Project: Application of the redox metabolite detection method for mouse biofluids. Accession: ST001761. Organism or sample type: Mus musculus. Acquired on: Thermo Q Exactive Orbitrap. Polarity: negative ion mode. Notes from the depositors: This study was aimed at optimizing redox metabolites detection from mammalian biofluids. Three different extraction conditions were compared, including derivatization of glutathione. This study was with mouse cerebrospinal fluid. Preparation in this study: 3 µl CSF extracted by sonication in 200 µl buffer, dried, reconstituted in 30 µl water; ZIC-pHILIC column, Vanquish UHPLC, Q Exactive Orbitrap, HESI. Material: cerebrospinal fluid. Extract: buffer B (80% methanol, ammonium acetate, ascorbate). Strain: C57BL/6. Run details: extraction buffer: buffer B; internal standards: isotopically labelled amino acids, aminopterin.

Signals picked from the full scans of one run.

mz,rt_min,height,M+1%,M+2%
127.040,19.18,1.9e4,-,-
418.866,19.20,2.6e4,-,-
389.871,19.20,2.2e4,-,-
364.874,19.20,8.6e4,-,-
372.894,19.20,5.9e4,-,-
311.891,19.20,5.6e4,-,-
416.842,19.20,4.6e4,-,-
408.857,19.20,3.5e4,-,-
388.865,19.20,2.5e4,-,-
606.780,19.20,2.5e4,-,-
406.881,19.20,2.5e4,-,-
93.019,19.20,1.9e4,-,-
159.103,19.20,1.9e4,-,-
646.786,19.20,1.9e4,-,-
514.824,19.20,1.7e4,-,-
628.773,19.22,2.1e4,-,-
556.807,19.23,5.7e4,-,-
450.842,19.23,5.1e4,-,-
715.756,19.23,4.3e4,-,-
495.835,19.23,2.9e4,-,-
548.816,19.23,2.4e4,-,-
470.838,19.23,2.3e4,-,-
515.830,19.23,2.3e4,-,-
123.902,19.23,2.2e4,-,-
403.875,19.23,2.1e4,-,-
152.989,19.23,2.0e4,-,-
424.853,19.23,1.8e4,-,-
346.914,19.23,1.7e4,-,-
417.855,19.25,6.6e4,-,-
609.790,19.25,3.8e4,-,-
306.922,19.25,7.0e4,-,-
412.886,19.25,4.5e4,-,-
478.858,19.25,4.4e4,-,-
336.889,19.25,3.1e4,-,-
462.849,19.25,3.0e4,-,-
456.857,19.25,2.3e4,-,-
601.800,19.25,1.9e4,-,-
673.769,19.25,1.8e4,-,-
584.823,19.25,1.8e4,-,-
143.035,19.25,1.7e4,-,-
530.816,19.25,1.7e4,-,-
568.814,19.27,2.2e4,-,-
397.860,19.28,7.5e4,-,-
291.895,19.28,6.9e4,-,-
576.803,19.28,4.1e4,-,-
384.876,19.28,3.4e4,-,-
112.999,19.28,2.4e4,-,-
800.731,19.28,2.4e4,-,-
423.871,19.28,2.4e4,-,-
444.849,19.28,2.1e4,-,-
221.182,19.28,2.0e4,-,-
350.893,19.28,2.0e4,-,-
351.890,19.28,2.0e4,-,-
386.881,19.30,5.0e4,-,-
682.771,19.30,2.8e4,-,-
523.820,19.30,5.5e4,-,-
662.772,19.30,3.6e4,-,-
768.740,19.30,3.4e4,-,-
629.787,19.30,3.2e4,-,-
505.835,19.30,3.2e4,-,-
93.019,19.30,3.1e4,-,-
303.902,19.30,3.1e4,-,-
841.720,19.30,3.0e4,-,-
134.047,19.30,2.9e4,-,-
578.815,19.30,2.5e4,-,-
799.731,19.30,2.4e4,-,-
92.025,19.30,2.3e4,-,-
331.894,19.30,1.8e4,-,-
694.768,19.32,2.1e4,-,-
735.753,19.33,3.4e4,-,-
684.781,19.33,3.0e4,-,-
518.850,19.33,2.9e4,-,-
284.268,19.33,2.0e4,-,-
116.960,19.33,1.7e4,-,-
340.204,19.35,1.8e4,-,-
299.044,19.35,1.7e4,-,-
970.688,19.38,5.9e4,-,-
895.706,19.38,3.8e4,-,-
644.787,19.40,1.8e4,-,-
503.824,19.40,3.7e4,-,-
505.834,19.40,3.2e4,-,-
859.387,19.40,2.7e4,-,-
93.019,19.40,2.7e4,-,-
224.083,19.40,2.6e4,-,-
852.717,19.40,2.6e4,-,-
492.845,19.40,2.4e4,-,-
640.781,19.40,2.0e4,-,-
194.082,19.40,2.0e4,-,-
159.103,19.40,1.9e4,-,-
878.713,19.43,4.8e4,-,-
172.142,19.43,3.3e4,-,-
715.755,19.43,3.1e4,-,-
515.831,19.43,3.1e4,-,-
442.865,19.43,2.9e4,-,-
212.002,19.43,2.7e4,-,-
757.761,19.43,2.7e4,-,-
932.699,19.43,1.7e4,-,-
758.759,19.45,8.0e4,-,-
598.810,19.45,2.4e4,-,-
113.061,19.45,2.2e4,-,-
190.955,19.45,1.9e4,-,-
930.027,19.45,1.8e4,-,-
739.262,19.48,5.8e4,-,-
359.892,19.48,3.0e4,-,-
150.002,19.48,2.8e4,-,-
419.867,19.48,2.4e4,-,-
651.793,19.48,2.3e4,-,-
674.781,19.48,2.2e4,-,-
130.051,19.48,1.9e4,-,-
579.812,19.50,1.1e5,-,-
825.732,19.50,8.8e4,29,-
348.388,19.50,8.3e4,-,-
613.802,19.50,6.7e4,-,-
873.716,19.50,6.4e4,-,-
878.214,19.50,5.7e4,-,-
845.230,19.50,5.5e4,-,-
613.301,19.50,5.2e4,-,-
314.900,19.50,4.7e4,-,-
803.074,19.50,3.9e4,-,-
767.752,19.50,3.5e4,-,-
825.398,19.50,3.4e4,-,-
547.828,19.50,3.0e4,-,-
896.041,19.50,2.8e4,-,-
178.095,19.50,2.8e4,-,-
313.918,19.50,2.7e4,-,-
169.123,19.50,2.6e4,-,-
681.437,19.50,2.1e4,-,-
126.020,19.50,2.0e4,-,-
558.818,19.50,1.7e4,-,-
825.064,19.53,5.8e4,-,-
898.210,19.53,4.7e4,-,-
739.763,19.53,4.3e4,-,-
169.087,19.53,4.2e4,-,-
909.372,19.53,4.0e4,-,-
874.051,19.53,3.9e4,-,-
202.953,19.53,3.0e4,-,-
149.010,19.53,2.9e4,-,-
821.721,19.53,2.9e4,-,-
158.989,19.53,2.6e4,-,-
843.729,19.53,2.2e4,-,-
240.950,19.53,2.2e4,-,-
927.684,19.53,1.9e4,-,-
84.991,19.53,1.8e4,-,-
93.019,19.55,2.4e4,-,-
800.733,19.55,2.3e4,-,-
111.045,19.55,2.1e4,-,-
236.174,19.55,2.0e4,-,-
790.076,19.55,2.0e4,-,-
454.352,19.55,1.9e4,-,-
223.134,19.55,1.8e4,-,-
686.280,19.58,6.4e4,-,-
719.266,19.58,5.7e4,-,-
898.710,19.58,4.0e4,-,-
187.955,19.58,3.9e4,-,-
253.927,19.58,3.3e4,-,-
141.982,19.58,3.0e4,-,-
134.047,19.58,2.9e4,-,-
270.942,19.58,2.0e4,-,-
115.004,19.58,1.8e4,-,-
633.797,19.60,3.5e4,-,-
895.373,19.60,1.1e5,-,-
189.943,19.60,7.3e4,-,-
266.929,19.60,7.0e4,-,-
480.853,19.60,3.9e4,-,-
293.920,19.60,3.4e4,-,-
438.865,19.60,2.6e4,-,-
221.182,19.60,2.3e4,-,-
830.726,19.60,2.1e4,-,-
280.942,19.60,1.8e4,-,-
886.711,19.60,1.7e4,-,-
732.095,19.63,8.2e4,-,-
944.362,19.63,3.3e4,-,-
169.087,19.63,2.9e4,-,-
614.803,19.63,2.5e4,-,-
154.087,19.63,2.2e4,-,-
389.878,19.63,1.9e4,-,-
754.088,19.65,1.0e5,-,-
652.791,19.65,9.8e4,-,-
983.677,19.65,9.2e4,24,-
944.027,19.65,8.1e4,-,-
864.723,19.65,7.5e4,-,-
335.900,19.65,7.4e4,-,-
772.250,19.65,6.8e4,-,-
845.730,19.65,4.3e4,-,-
931.195,19.65,4.3e4,-,-
232.925,19.65,4.2e4,-,-
931.028,19.65,3.7e4,-,-
754.422,19.65,3.6e4,-,-
208.954,19.65,3.3e4,-,-
134.973,19.65,2.8e4,-,-
984.178,19.65,2.7e4,82,-
465.856,19.65,1.9e4,-,-
159.066,19.65,1.8e4,-,-
79.865,19.65,1.8e4,-,-
297.153,19.65,1.7e4,-,-
789.408,19.68,1.1e5,-,-
401.370,19.68,1.0e5,-,-
200.957,19.68,6.7e4,-,-
966.017,19.68,6.5e4,-,-
895.707,19.68,5.9e4,-,-
